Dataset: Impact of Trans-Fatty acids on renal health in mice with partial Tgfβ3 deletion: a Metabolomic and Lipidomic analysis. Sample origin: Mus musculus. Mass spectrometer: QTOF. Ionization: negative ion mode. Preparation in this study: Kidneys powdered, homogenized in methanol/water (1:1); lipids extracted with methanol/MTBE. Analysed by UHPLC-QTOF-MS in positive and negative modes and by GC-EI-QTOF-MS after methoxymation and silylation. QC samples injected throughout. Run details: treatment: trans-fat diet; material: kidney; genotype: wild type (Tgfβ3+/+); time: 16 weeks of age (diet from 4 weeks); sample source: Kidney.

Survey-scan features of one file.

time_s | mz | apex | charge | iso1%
108 | 396.147 | 1.0e3 | - | -
108 | 442.167 | 9.7e2 | - | -
109 | 694.956 | 2.5e3 | 1 | 21
109 | 617.357 | 1.5e3 | 1 | 44
109 | 198.034 | 1.3e3 | - | -
112 | 281.249 | 1.9e3 | 1 | 25
112 | 184.003 | 1.5e3 | - | -
114 | 146.958 | 9.9e2 | - | -
114 | 323.189 | 8.8e2 | - | -
114 | 241.070 | 8.7e2 | - | -
115 | 152.903 | 2.0e3 | - | -
115 | 983.992 | 1.9e3 | - | -
116 | 459.275 | 1.1e3 | - | -
117 | 795.953 | 8.9e2 | - | -
118 | 619.289 | 1.8e3 | 1 | 40
119 | 361.166 | 2.2e3 | - | -
119 | 378.157 | 1.5e3 | - | -
119 | 471.348 | 1.3e3 | - | -
120 | 255.941 | 9.0e2 | - | -
123 | 164.928 | 1.8e3 | - | -
124 | 555.273 | 2.3e3 | 1 | 47
124 | 386.237 | 1.6e3 | - | -
124 | 291.200 | 1.2e3 | - | -
126 | 531.273 | 3.8e3 | 1 | 28
126 | 657.370 | 9.4e2 | - | -
126 | 411.242 | 9.4e2 | - | -
127 | 410.237 | 2.0e3 | - | -
127 | 450.263 | 1.7e3 | - | -
127 | 410.162 | 1.2e3 | - | -
127 | 269.212 | 1.0e3 | - | -
127 | 455.143 | 8.7e2 | - | -
128 | 1246.186 | 9.1e2 | - | -
128 | 481.257 | 8.7e2 | - | -
129 | 311.962 | 9.0e2 | - | -
134 | 538.316 | 3.2e3 | 1 | 37
134 | 180.899 | 1.0e3 | - | -
135 | 68.996 | 9.3e2 | - | -
136 | 405.194 | 1.0e3 | - | -
137 | 362.237 | 2.2e3 | 1 | 24
139 | 327.234 | 1.4e3 | - | -
139 | 403.195 | 1.2e3 | - | -
140 | 592.266 | 1.0e3 | - | -
141 | 279.233 | 2.2e3 | 1 | 22
141 | 645.201 | 1.5e3 | 1 | 49
141 | 520.385 | 1.4e3 | - | -
141 | 196.038 | 1.2e3 | - | -
141 | 599.197 | 1.0e3 | - | -
141 | 571.289 | 1.0e3 | - | -
141 | 781.954 | 9.4e2 | - | -
142 | 600.202 | 1.9e3 | - | -
142 | 598.252 | 1.8e3 | 1 | 35
142 | 283.264 | 1.7e3 | - | -
142 | 225.005 | 9.6e2 | - | -
143 | 430.006 | 1.5e3 | - | -
143 | 630.235 | 1.1e3 | - | -
143 | 636.255 | 1.0e3 | - | -
143 | 295.228 | 9.9e2 | - | -
144 | 353.211 | 3.6e3 | 1 | 25
144 | 552.310 | 2.3e3 | 1 | 37
144 | 680.317 | 8.8e2 | - | -
145 | 545.272 | 1.5e3 | 1 | 32
146 | 656.319 | 1.4e3 | 1 | 39
146 | 305.216 | 1.1e3 | - | -
146 | 533.288 | 9.7e2 | - | -
147 | 683.386 | 3.2e3 | 1 | 38
147 | 640.298 | 1.1e3 | 1 | 48
147 | 630.318 | 9.7e2 | - | -
148 | 632.318 | 2.1e3 | 1 | 28
150 | 505.314 | 1.7e3 | - | -
150 | 616.299 | 1.5e3 | 1 | 38
152 | 557.289 | 2.5e3 | 1 | 40
153 | 407.187 | 2.5e3 | 1 | 31
153 | 513.311 | 2.2e3 | 1 | 42
154 | 183.012 | 2.2e3 | - | -
154 | 557.335 | 1.5e3 | - | -
154 | 271.228 | 1.4e3 | - | -
155 | 388.253 | 2.4e3 | - | -
155 | 591.350 | 1.7e3 | - | -
155 | 256.012 | 9.3e2 | - | -
158 | 363.928 | 9.4e2 | - | -
159 | 520.267 | 2.4e3 | 1 | 23
159 | 94.918 | 8.8e2 | - | -
160 | 180.900 | 9.7e2 | - | -
162 | 502.294 | 2.0e3 | 1 | 29
163 | 417.212 | 3.1e3 | 1 | 32
164 | 606.318 | 1.8e3 | - | -
164 | 265.972 | 1.6e3 | - | -
164 | 676.305 | 1.1e3 | - | -
165 | 592.300 | 3.1e3 | 1 | 36
165 | 640.257 | 1.0e3 | 1 | 42
166 | 685.254 | 1.6e3 | 1 | 50
167 | 597.304 | 1.4e3 | - | -
167 | 671.275 | 1.1e3 | - | -
167 | 138.945 | 1.0e3 | - | -
168 | 413.004 | 1.4e3 | - | -
169 | 264.966 | 3.3e3 | - | -
169 | 460.284 | 2.2e3 | - | -
170 | 367.232 | 1.7e3 | - | -
170 | 530.317 | 9.6e2 | - | -
172 | 447.266 | 1.1e3 | - | -
173 | 206.988 | 2.9e3 | - | -
173 | 530.322 | 9.6e2 | - | -
174 | 512.164 | 1.9e3 | 1 | 30
176 | 423.275 | 1.8e3 | - | -
176 | 218.983 | 1.0e3 | - | -
176 | 557.303 | 9.8e2 | - | -
177 | 546.281 | 3.6e3 | - | -
177 | 297.244 | 1.5e3 | - | -
177 | 577.212 | 8.7e2 | - | -
178 | 578.219 | 1.3e3 | - | -
178 | 576.269 | 1.3e3 | - | -
179 | 271.228 | 2.5e3 | 1 | 20
179 | 623.217 | 1.1e3 | - | -
179 | 363.177 | 1.0e3 | - | -
180 | 391.225 | 3.1e3 | 1 | 23
180 | 546.192 | 1.8e3 | 1 | 37
181 | 455.354 | 1.3e3 | - | -
181 | 614.267 | 9.1e2 | - | -
182 | 639.397 | 3.4e3 | 1 | 36
182 | 547.285 | 1.0e3 | - | -
182 | 753.389 | 9.4e2 | - | -
183 | 498.192 | 2.2e3 | 1 | 30
183 | 493.239 | 1.4e3 | - | -
183 | 409.237 | 1.2e3 | - | -
183 | 551.086 | 9.9e2 | - | -
183 | 467.239 | 9.8e2 | - | -
183 | 738.313 | 9.4e2 | - | -
183 | 488.164 | 8.9e2 | - | -
185 | 353.211 | 2.3e3 | 1 | 37
185 | 497.273 | 1.5e3 | - | -
187 | 618.315 | 1.3e3 | - | -
188 | 599.319 | 9.5e2 | - | -
190 | 528.309 | 2.3e3 | 1 | 39
191 | 206.988 | 3.1e3 | - | -
191 | 634.334 | 1.9e3 | - | -
192 | 194.927 | 8.7e2 | - | -
193 | 118.940 | 9.7e2 | - | -
194 | 474.192 | 2.0e3 | 1 | 29
194 | 68.996 | 9.3e2 | - | -
195 | 180.899 | 1.3e3 | - | -
196 | 438.297 | 1.3e3 | - | -
197 | 365.237 | 3.8e3 | 1 | 16
197 | 352.857 | 1.3e3 | - | -
198 | 390.269 | 9.5e2 | - | -
199 | 225.917 | 1.1e3 | - | -
200 | 281.968 | 1.2e3 | - | -
201 | 256.934 | 1.1e3 | - | -
201 | 616.361 | 1.1e3 | - | -
203 | 711.417 | 2.5e3 | 1 | 40
204 | 295.228 | 9.9e2 | - | -
204 | 554.345 | 9.0e2 | - | -
204 | 444.022 | 8.7e2 | - | -
206 | 474.193 | 2.5e3 | 1 | 25
207 | 667.307 | 1.1e3 | - | -
208 | 352.857 | 1.2e3 | - | -
209 | 435.252 | 1.6e3 | 1 | 27
211 | 417.241 | 2.5e3 | 1 | 31
211 | 152.902 | 1.5e3 | - | -
211 | 548.298 | 9.0e2 | - | -
212 | 409.262 | 1.7e3 | 1 | 35
212 | 389.194 | 1.2e3 | - | -
212 | 340.985 | 1.1e3 | - | -
212 | 433.333 | 9.0e2 | - | -
213 | 415.193 | 8.8e2 | - | -
213 | 430.166 | 8.8e2 | - | -
214 | 530.287 | 1.2e3 | - | -
215 | 466.329 | 1.2e3 | - | -
216 | 253.217 | 1.6e3 | - | -
217 | 453.289 | 1.0e3 | - | -
219 | 569.365 | 2.9e3 | - | -
219 | 445.254 | 1.3e3 | - | -
219 | 480.151 | 1.3e3 | - | -
219 | 401.291 | 9.3e2 | - | -
220 | 523.287 | 3.1e3 | - | -
220 | 180.900 | 1.2e3 | - | -
220 | 352.854 | 1.1e3 | - | -
221 | 194.924 | 9.5e2 | - | -
223 | 129.976 | 1.4e3 | - | -
223 | 511.304 | 1.4e3 | - | -
223 | 355.987 | 1.3e3 | - | -
223 | 806.215 | 1.1e3 | - | -
224 | 464.311 | 1.3e3 | - | -
225 | 449.269 | 2.5e3 | - | -
225 | 352.858 | 1.2e3 | - | -
227 | 504.183 | 1.3e3 | - | -
227 | 473.163 | 1.1e3 | - | -
228 | 395.221 | 2.0e3 | - | -
228 | 457.189 | 1.1e3 | - | -
228 | 518.161 | 9.2e2 | - | -
229 | 610.269 | 1.3e3 | - | -
229 | 489.206 | 1.0e3 | - | -
229 | 579.226 | 1.0e3 | - | -
229 | 461.212 | 9.8e2 | - | -
230 | 580.234 | 2.2e3 | 1 | 29
230 | 625.232 | 1.7e3 | 1 | 36
230 | 463.210 | 1.6e3 | - | -
230 | 578.282 | 1.6e3 | 1 | 36
230 | 611.258 | 1.0e3 | - | -
230 | 164.927 | 1.0e3 | - | -
230 | 600.265 | 9.4e2 | - | -
230 | 570.280 | 9.2e2 | - | -
230 | 236.952 | 8.9e2 | - | -
231 | 616.284 | 1.1e3 | - | -
231 | 540.184 | 1.0e3 | - | -
232 | 471.255 | 2.8e3 | 1 | 37
232 | 480.151 | 1.6e3 | - | -
232 | 445.255 | 1.4e3 | - | -
232 | 529.205 | 1.1e3 | - | -
232 | 758.442 | 1.0e3 | - | -
232 | 425.229 | 9.2e2 | - | -
232 | 429.105 | 8.7e2 | - | -
233 | 437.213 | 3.7e3 | 1 | 31
233 | 433.191 | 3.3e3 | 1 | 33
233 | 568.196 | 2.6e3 | 1 | 34
233 | 451.228 | 2.1e3 | 1 | 29
233 | 642.217 | 1.8e3 | 1 | 53
233 | 432.163 | 1.5e3 | - | -
233 | 508.212 | 1.3e3 | - | -
233 | 411.213 | 1.2e3 | - | -
233 | 484.135 | 1.2e3 | - | -
233 | 427.228 | 1.2e3 | - | -
233 | 405.173 | 1.2e3 | - | -
233 | 482.149 | 1.2e3 | - | -
233 | 403.158 | 1.1e3 | - | -
233 | 404.165 | 1.0e3 | - | -
233 | 558.161 | 1.0e3 | - | -
233 | 501.178 | 9.9e2 | - | -
233 | 427.173 | 9.1e2 | - | -
233 | 441.132 | 9.1e2 | - | -
233 | 515.189 | 8.8e2 | - | -
234 | 413.211 | 3.0e3 | 1 | 19
234 | 470.158 | 3.0e3 | 1 | 31
234 | 439.135 | 2.1e3 | - | -
234 | 466.165 | 1.6e3 | - | -
234 | 347.220 | 1.3e3 | - | -
234 | 618.217 | 1.0e3 | - | -
234 | 409.191 | 9.0e2 | - | -
235 | 456.181 | 2.2e3 | - | -
235 | 425.163 | 1.6e3 | - | -
236 | 552.367 | 3.1e3 | 1 | 32
236 | 446.154 | 9.6e2 | - | -
236 | 381.231 | 9.5e2 | - | -
238 | 108.989 | 1.9e3 | - | -
238 | 389.210 | 9.6e2 | - | -
241 | 620.332 | 2.0e3 | - | -
241 | 713.285 | 1.2e3 | - | -
243 | 704.336 | 1.0e3 | - | -
245 | 225.004 | 9.9e2 | - | -
246 | 235.926 | 1.6e3 | - | -
247 | 256.934 | 1.1e3 | - | -
248 | 349.242 | 1.4e3 | - | -
249 | 357.027 | 2.0e3 | - | -
249 | 283.009 | 9.3e2 | - | -
250 | 180.899 | 1.2e3 | - | -
252 | 608.039 | 1.1e3 | - | -
256 | 206.988 | 3.5e3 | - | -
257 | 146.957 | 1.3e3 | - | -
261 | 295.993 | 1.2e3 | - | -
262 | 546.281 | 2.7e3 | - | -
263 | 434.295 | 2.1e3 | 1 | 26
263 | 624.223 | 1.3e3 | 1 | 35
263 | 455.206 | 1.1e3 | - | -
263 | 180.915 | 1.0e3 | - | -
263 | 356.165 | 1.0e3 | - | -
263 | 510.162 | 9.5e2 | - | -
263 | 874.940 | 8.7e2 | - | -
264 | 446.162 | 3.7e3 | 1 | 33
264 | 389.213 | 3.4e3 | 1 | 21
264 | 401.164 | 3.2e3 | 1 | 24
264 | 594.217 | 2.7e3 | 1 | 44
264 | 403.228 | 2.7e3 | - | -
264 | 384.161 | 2.4e3 | 1 | 25
264 | 473.282 | 2.1e3 | - | -
264 | 481.206 | 2.0e3 | - | -
264 | 365.210 | 2.0e3 | - | -
264 | 422.153 | 1.6e3 | - | -
264 | 463.231 | 1.5e3 | - | -
264 | 299.260 | 1.4e3 | - | -
264 | 442.167 | 1.4e3 | - | -
264 | 391.135 | 1.4e3 | - | -
264 | 436.132 | 1.3e3 | - | -
264 | 418.165 | 1.3e3 | - | -
264 | 467.190 | 1.2e3 | - | -
264 | 437.231 | 9.3e2 | - | -
264 | 563.089 | 8.8e2 | - | -
265 | 323.221 | 2.8e3 | 1 | 20
265 | 385.191 | 2.5e3 | 1 | 22
265 | 409.272 | 2.1e3 | - | -
265 | 460.213 | 1.5e3 | - | -
265 | 357.172 | 1.1e3 | - | -
265 | 152.901 | 1.1e3 | - | -
265 | 377.230 | 1.1e3 | - | -
265 | 363.214 | 1.0e3 | - | -
265 | 565.262 | 8.8e2 | - | -
265 | 313.182 | 8.7e2 | - | -
266 | 355.159 | 2.0e3 | - | -
267 | 623.217 | 1.4e3 | - | -
268 | 463.289 | 1.4e3 | - | -
268 | 668.236 | 9.2e2 | - | -
270 | 156.895 | 1.2e3 | - | -
271 | 305.249 | 2.0e3 | - | -
274 | 625.105 | 9.1e2 | - | -
275 | 180.900 | 1.1e3 | - | -
275 | 94.918 | 9.3e2 | - | -
278 | 194.924 | 1.1e3 | - | -
279 | 397.230 | 1.6e3 | - | -
279 | 506.198 | 9.4e2 | - | -
279 | 475.181 | 9.2e2 | - | -
280 | 532.302 | 9.8e2 | - | -
281 | 502.224 | 2.9e3 | 1 | 38
282 | 594.378 | 1.2e3 | - | -
283 | 146.958 | 1.3e3 | - | -
283 | 160.842 | 1.0e3 | - | -
283 | 152.900 | 9.9e2 | - | -
284 | 219.968 | 1.5e3 | - | -
284 | 256.934 | 1.1e3 | - | -
285 | 466.327 | 1.2e3 | - | -
285 | 221.969 | 9.4e2 | - | -
286 | 329.958 | 1.1e3 | - | -
287 | 206.988 | 3.3e3 | - | -
287 | 338.875 | 9.6e2 | - | -
287 | 255.944 | 9.4e2 | - | -
289 | 452.287 | 1.4e3 | - | -
289 | 577.085 | 1.4e3 | - | -
289 | 204.981 | 1.3e3 | - | -
289 | 281.968 | 9.2e2 | - | -
291 | 477.068 | 9.5e2 | - | -
293 | 349.237 | 2.4e3 | - | -
293 | 256.953 | 1.7e3 | - | -
293 | 417.150 | 1.0e3 | - | -
294 | 443.223 | 3.2e3 | 1 | 28
294 | 415.227 | 3.0e3 | 1 | 26
294 | 472.177 | 2.8e3 | 1 | 30
294 | 429.244 | 1.6e3 | - | -
294 | 391.224 | 1.1e3 | - | -
294 | 448.169 | 1.0e3 | - | -
294 | 381.174 | 9.8e2 | - | -
294 | 382.179 | 8.7e2 | - | -
295 | 620.232 | 1.7e3 | 1 | 47
295 | 462.149 | 1.0e3 | - | -
296 | 427.179 | 2.7e3 | 1 | 41
296 | 410.176 | 1.4e3 | - | -
296 | 433.966 | 1.1e3 | - | -
296 | 507.222 | 1.1e3 | - | -
296 | 468.182 | 9.1e2 | - | -
296 | 479.195 | 8.8e2 | - | -
298 | 570.211 | 2.1e3 | 1 | 28
298 | 411.206 | 2.0e3 | - | -
298 | 435.288 | 1.2e3 | - | -
298 | 403.306 | 1.1e3 | - | -
299 | 482.166 | 2.8e3 | 1 | 32
299 | 447.271 | 2.6e3 | 1 | 22
299 | 164.895 | 1.1e3 | - | -
299 | 429.191 | 1.0e3 | - | -
300 | 299.259 | 1.2e3 | - | -
301 | 500.228 | 9.4e2 | - | -
304 | 441.203 | 8.9e2 | - | -
305 | 239.905 | 1.5e3 | - | -
306 | 256.933 | 1.0e3 | - | -
309 | 244.972 | 1.5e3 | - | -
309 | 225.005 | 9.6e2 | - | -
312 | 331.264 | 1.6e3 | - | -
312 | 352.860 | 1.3e3 | - | -
312 | 292.982 | 8.7e2 | - | -
313 | 651.104 | 1.6e3 | - | -
314 | 255.942 | 1.0e3 | - | -
316 | 182.955 | 8.8e2 | - | -
318 | 680.059 | 2.4e3 | - | -
320 | 256.934 | 1.0e3 | - | -
321 | 606.040 | 2.7e3 | - | -
324 | 186.935 | 1.2e3 | - | -
324 | 352.855 | 1.1e3 | - | -
324 | 230.956 | 1.0e3 | - | -
325 | 102.934 | 1.5e3 | - | -
330 | 325.275 | 3.0e3 | - | -
331 | 210.950 | 2.5e3 | - | -
332 | 681.060 | 1.5e3 | - | -
335 | 670.029 | 1.7e3 | - | -
335 | 119.946 | 8.8e2 | - | -
336 | 595.262 | 9.3e2 | - | -
337 | 550.283 | 2.8e3 | 1 | 42
337 | 601.280 | 1.5e3 | 1 | 40
337 | 241.059 | 9.2e2 | - | -
338 | 165.939 | 1.1e3 | - | -
340 | 147.965 | 2.0e3 | - | -
340 | 503.067 | 1.8e3 | - | -
343 | 340.986 | 8.7e2 | - | -
344 | 180.918 | 1.5e3 | - | -
344 | 255.943 | 1.1e3 | - | -
345 | 176.952 | 8.9e2 | - | -
350 | 356.030 | 3.0e3 | - | -
350 | 185.884 | 1.1e3 | - | -
353 | 281.968 | 8.8e2 | - | -
356 | 180.900 | 1.2e3 | - | -
358 | 352.857 | 1.6e3 | - | -
359 | 252.997 | 3.6e3 | - | -
359 | 596.393 | 1.0e3 | - | -
360 | 370.004 | 1.8e3 | - | -
360 | 578.085 | 8.9e2 | - | -
362 | 429.048 | 2.6e3 | - | -
